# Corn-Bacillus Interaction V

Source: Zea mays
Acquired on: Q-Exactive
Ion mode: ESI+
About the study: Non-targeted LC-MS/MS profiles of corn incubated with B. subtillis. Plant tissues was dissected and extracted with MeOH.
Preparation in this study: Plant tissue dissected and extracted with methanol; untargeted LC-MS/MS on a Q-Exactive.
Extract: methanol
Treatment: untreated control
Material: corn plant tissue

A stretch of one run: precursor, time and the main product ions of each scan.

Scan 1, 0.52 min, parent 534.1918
{"peaks": [[120.081,735],[121.086,77],[162.058,78],[166.086,684],[167.092,83],[176.041,63],[178.056,67],[204.037,58],[222.044,676],[223.044,182],[240.055,336],[351.109,59],[369.069,50],[369.113,999],[370.116,250],[387.131,78]]}

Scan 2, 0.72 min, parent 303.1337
{"peaks": [[81.034,166],[85.029,123],[86.097,157],[97.030,50],[99.044,170],[100.076,668],[101.060,999],[102.064,78],[102.091,340],[109.030,95],[111.044,100],[111.118,72],[117.055,91],[123.117,89],[127.039,134],[130.088,76],[137.062,63],[181.087,115],[199.099,58],[213.043,117],[231.054,68],[244.059,256],[253.884,31],[285.101,90]]}

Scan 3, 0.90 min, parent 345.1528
{"peaks": [[85.029,7],[111.045,11],[136.040,47],[137.045,9],[164.035,223],[165.038,70],[165.091,18],[166.052,20],[168.032,28],[170.029,10],[182.046,36],[183.050,12],[183.067,7],[196.044,17],[203.053,35],[225.079,11],[242.051,7],[327.146,14],[345.153,999]]}

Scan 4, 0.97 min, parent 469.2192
{"peaks": [[84.081,999],[85.084,58],[140.069,85],[272.150,53],[469.218,288]]}

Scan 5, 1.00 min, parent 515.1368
{"peaks": [[85.029,26],[109.030,38],[140.070,102],[146.062,31],[162.055,291],[188.074,154],[190.053,130],[192.077,45],[205.100,51],[208.063,39],[252.099,48],[263.090,27],[263.116,115],[269.149,56],[308.057,26],[318.060,40],[352.068,29],[408.190,32],[449.180,38],[515.136,999]]}

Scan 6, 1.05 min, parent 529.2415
{"peaks": [[144.081,36],[146.060,205],[188.071,999],[189.074,138],[205.097,310],[206.101,44]]}

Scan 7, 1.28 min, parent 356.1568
{"peaks": [[136.077,64],[140.068,168],[141.020,95],[145.086,999],[146.091,80],[163.097,273],[177.057,70],[219.018,174],[221.060,87],[237.029,208],[274.074,35],[292.085,41],[329.055,140]]}

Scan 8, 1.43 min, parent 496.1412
{"peaks": [[76.095,29],[115.129,31],[126.055,42],[146.062,124],[162.056,61],[174.056,41],[183.079,37],[204.187,34],[230.047,45],[318.100,41],[331.139,36],[339.702,33],[408.065,67],[496.142,999]]}

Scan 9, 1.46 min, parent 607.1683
{"peaks": [[87.014,38],[87.116,35],[93.897,41],[102.992,36],[162.057,58],[295.293,45],[312.042,120],[324.043,60],[340.041,92],[358.053,231],[504.115,245],[520.099,999],[521.112,280],[530.099,48]]}

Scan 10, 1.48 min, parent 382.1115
{"peaks": [[116.072,9],[125.097,19],[149.097,10],[167.108,23],[185.044,10],[185.118,36],[203.131,23],[213.123,55],[220.058,273],[221.065,22],[339.171,18],[382.111,999]]}

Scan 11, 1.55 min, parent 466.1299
{"peaks": [[140.069,47],[166.034,39],[224.040,36],[234.046,55],[288.058,49],[378.091,63],[407.825,29],[440.096,34],[466.131,999]]}

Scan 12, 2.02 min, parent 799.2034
{"peaks": [[166.052,39],[185.042,819],[186.048,63],[190.051,31],[191.055,128],[203.053,160],[209.988,35],[231.048,496],[232.050,44],[246.041,32],[266.987,35],[396.091,127],[397.155,32],[409.105,34],[426.101,999],[427.104,255],[477.081,35],[495.082,49]]}

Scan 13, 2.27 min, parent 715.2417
{"peaks": [[85.029,31],[127.041,28],[147.045,108],[162.056,37],[207.068,35],[238.782,36],[257.103,54],[317.125,68],[357.080,34],[361.119,216],[391.234,31],[505.162,131],[715.242,999]]}

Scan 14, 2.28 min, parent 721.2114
{"peaks": [[109.030,99],[127.039,57],[162.055,999],[163.059,115],[190.050,395],[191.053,54],[208.061,286],[209.064,46],[270.076,56],[316.081,79],[334.092,87],[352.103,45]]}

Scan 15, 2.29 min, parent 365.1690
{"peaks": [[85.028,7],[97.026,12],[122.058,12],[127.038,11],[128.045,6],[147.044,6],[155.031,5],[178.048,14],[185.042,6],[192.063,23],[201.037,147],[202.040,12],[209.066,10],[266.100,28],[282.095,7],[283.102,103],[284.107,18],[365.169,999]]}

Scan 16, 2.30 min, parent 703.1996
{"peaks": [[109.029,86],[127.039,41],[162.055,999],[163.058,103],[190.050,345],[191.053,39],[208.061,206],[270.076,62],[298.071,31],[316.081,65],[334.092,61]]}

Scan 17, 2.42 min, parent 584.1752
{"peaks": [[81.034,9],[97.029,11],[109.028,16],[118.086,16],[121.028,145],[122.032,46],[139.039,16],[147.044,25],[149.062,10],[163.077,10],[169.047,53],[177.055,15],[181.088,14],[184.037,48],[185.044,15],[204.105,11],[209.081,33],[230.042,141],[231.046,16],[232.071,74],[233.075,16],[265.075,9],[266.078,11],[272.053,35],[302.068,10],[358.090,27],[374.018,10],[374.085,290],[375.088,55],[553.165,12],[554.175,12],[584.174,999]]}

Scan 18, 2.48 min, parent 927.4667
{"peaks": [[199.037,35],[314.183,61],[438.239,38],[460.221,380],[461.223,104],[490.231,999],[491.234,332]]}

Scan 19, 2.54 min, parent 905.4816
{"peaks": [[119.049,37],[145.029,76],[147.044,632],[148.048,54],[155.118,31],[177.055,438],[178.058,45],[203.118,103],[204.102,999],[205.106,122],[218.118,64],[221.129,133],[233.128,46],[234.113,321],[235.116,43],[251.139,41],[274.191,111],[275.175,263],[276.178,50],[292.202,866],[293.205,159],[304.202,37],[305.184,71],[322.212,229],[323.216,48],[421.212,47],[438.239,977],[439.242,292],[440.244,33],[451.224,31],[468.250,896],[469.253,282],[470.254,32]]}

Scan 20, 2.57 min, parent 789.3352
{"peaks": [[119.049,70],[147.044,999],[148.048,99],[162.055,295],[163.059,32],[190.050,82],[203.118,64],[204.102,411],[205.106,54],[208.061,37],[218.118,38],[221.129,32],[274.191,59],[275.173,46],[292.202,131],[438.239,77],[643.298,41],[789.335,262]]}

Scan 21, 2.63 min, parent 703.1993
{"peaks": [[109.029,87],[127.039,45],[162.055,999],[163.059,93],[190.050,364],[191.053,40],[208.061,225],[270.076,59],[316.082,69],[334.092,58],[352.103,38]]}

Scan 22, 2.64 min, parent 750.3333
{"peaks": [[81.034,37],[85.029,38],[109.030,83],[119.050,39],[120.045,138],[121.029,281],[127.040,39],[145.028,243],[146.061,42],[147.044,871],[148.049,87],[151.041,83],[162.055,476],[163.060,89],[177.055,999],[178.061,118],[190.050,158],[203.121,124],[204.102,610],[205.108,76],[208.064,112],[234.113,183],[235.119,40],[265.074,33],[274.195,125],[275.178,31],[292.202,187],[293.210,36],[305.189,35],[322.218,90],[447.354,33],[468.249,182],[469.259,91],[604.300,93],[750.325,403]]}

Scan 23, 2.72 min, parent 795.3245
{"peaks": [[85.029,14],[97.029,14],[105.941,15],[109.030,58],[127.040,77],[145.029,20],[145.052,11],[146.060,83],[147.046,69],[147.064,13],[161.062,47],[162.057,130],[163.062,11],[165.057,12],[172.146,15],[174.057,36],[175.042,13],[177.057,130],[178.061,17],[190.052,24],[192.068,19],[193.088,25],[204.105,23],[207.066,87],[234.115,15],[428.283,15],[451.755,13],[460.221,357],[461.233,106],[586.181,13],[607.039,15],[649.297,28],[713.110,14],[795.322,999]]}

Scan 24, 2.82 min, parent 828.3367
{"peaks": [[81.034,11],[85.029,12],[105.071,11],[109.030,37],[120.044,78],[121.030,58],[127.040,28],[138.058,10],[145.030,31],[146.062,10],[147.044,69],[161.060,54],[162.055,165],[163.060,14],[177.055,164],[190.052,36],[193.089,39],[194.048,12],[204.104,17],[208.064,55],[282.101,11],[314.189,17],[447.352,12],[458.151,12],[460.221,323],[461.224,105],[462.234,14],[490.232,195],[491.235,59],[636.256,10],[682.308,12],[828.333,999]]}

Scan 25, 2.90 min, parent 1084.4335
{"peaks": [[91.055,45],[119.049,95],[145.029,59],[147.044,999],[148.050,77],[162.058,38],[177.055,258],[203.119,54],[204.102,323],[205.108,35],[218.121,36],[274.195,30],[1084.432,54]]}

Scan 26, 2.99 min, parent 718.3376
{"peaks": [[91.054,30],[119.049,151],[147.044,999],[148.048,101],[203.118,61],[204.102,371],[205.105,45],[218.118,37],[274.191,52],[275.173,32],[292.202,81],[438.239,50],[572.297,47],[718.335,242]]}

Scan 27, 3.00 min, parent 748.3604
{"peaks": [[109.029,39],[119.049,285],[127.040,64],[145.029,259],[146.062,86],[147.044,496],[149.062,33],[151.041,34],[162.055,206],[167.072,33],[177.055,999],[178.061,110],[181.051,33],[190.052,36],[191.073,72],[203.121,35],[204.102,477],[205.107,39],[207.068,43],[209.084,81],[234.116,96],[263.095,44],[274.195,71],[275.178,35],[292.202,178],[322.216,34],[468.252,164],[602.313,68]]}

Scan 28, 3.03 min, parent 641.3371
{"peaks": [[109.030,37],[112.113,53],[119.051,47],[129.139,97],[131.051,46],[145.030,35],[146.061,93],[147.044,555],[148.048,69],[162.057,81],[167.073,84],[177.055,147],[181.052,153],[191.073,111],[203.121,104],[204.102,999],[205.105,135],[207.068,45],[275.175,510],[276.178,95],[477.295,60],[495.298,145],[496.311,49],[641.337,505]]}

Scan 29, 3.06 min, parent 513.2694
{"peaks": [[109.029,20],[123.118,15],[127.041,18],[145.030,52],[146.061,50],[147.046,76],[162.057,61],[177.055,251],[189.776,13],[190.053,13],[194.046,18],[204.105,27],[207.068,25],[215.144,14],[351.219,22],[455.201,16],[513.267,999]]}

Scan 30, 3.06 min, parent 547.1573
{"peaks": [[97.029,42],[109.029,103],[110.061,30],[127.041,47],[146.060,999],[147.045,54],[147.064,108],[162.058,44],[174.055,398],[175.061,48],[177.055,63],[192.066,322],[194.045,361],[195.051,49],[246.080,39],[300.092,35],[318.103,33]]}
